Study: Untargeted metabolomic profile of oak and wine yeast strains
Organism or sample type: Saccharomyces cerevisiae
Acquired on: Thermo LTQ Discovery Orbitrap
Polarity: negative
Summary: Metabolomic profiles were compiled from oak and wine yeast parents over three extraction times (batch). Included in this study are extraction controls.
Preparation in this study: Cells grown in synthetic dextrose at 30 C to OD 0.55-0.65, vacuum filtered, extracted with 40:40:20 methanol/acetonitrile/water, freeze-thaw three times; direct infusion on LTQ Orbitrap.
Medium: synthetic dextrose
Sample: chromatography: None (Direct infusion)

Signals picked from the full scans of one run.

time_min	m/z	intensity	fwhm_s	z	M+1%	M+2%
0.61	72.835	5.0e4	4	-	-	-
0.62	655.258	2.7e5	4	-	-	-
0.62	655.149	1.8e5	2	-	-	-
0.62	163.802	8.0e4	5	-	-	-
0.62	163.822	6.4e4	3	-	-	-
0.62	72.803	6.0e4	3	-	-	-
0.63	655.052	3.8e5	5	-	-	-
0.63	163.765	8.1e4	12	-	-	-
0.63	655.737	5.1e4	3	-	-	-
0.64	655.283	1.5e5	3	-	-	-
0.64	163.852	6.4e4	5	-	-	-
0.64	655.088	3.7e5	3	-	-	-
0.64	326.577	2.1e5	9	-	-	-
0.64	72.809	5.4e4	4	-	-	-
0.64	72.837	4.3e4	3	-	-	-
0.65	655.217	4.2e5	7	-	-	-
0.65	163.791	1.0e5	5	-	-	-
0.65	72.801	5.9e4	4	-	-	-
0.65	72.812	5.0e4	4	-	-	-
0.65	395.247	3.7e4	2	-	-	-
0.66	654.898	3.8e5	5	-	-	-
0.66	655.041	3.0e5	3	-	-	-
0.66	163.757	7.2e4	5	-	-	-
0.66	163.711	6.8e4	7	-	-	-
0.67	654.867	5.2e5	6	-	-	-
0.67	163.735	8.5e4	11	-	-	-
0.67	485.908	4.1e4	5	-	-	-
0.68	326.590	1.8e5	2	-	-	-
0.68	654.358	7.4e4	4	-	-	-
0.68	571.009	3.1e4	3	-	-	-
0.68	654.654	3.7e5	2	3	108	-
0.68	654.527	1.9e5	4	-	-	-
0.68	163.637	7.1e4	3	-	-	-
0.68	72.754	5.8e4	2	-	-	-
0.68	163.660	4.6e4	2	-	-	-
0.69	654.615	3.4e5	4	-	-	-
0.69	72.743	7.3e4	1	-	-	-
0.69	72.775	5.3e4	22	-	-	-
0.69	115.077	3.0e4	4	-	-	-
0.70	654.487	3.4e5	3	-	-	-
0.70	654.228	8.0e4	5	-	-	-
0.71	699.706	3.6e4	4	-	-	-
0.72	163.771	1.1e5	3	-	-	-
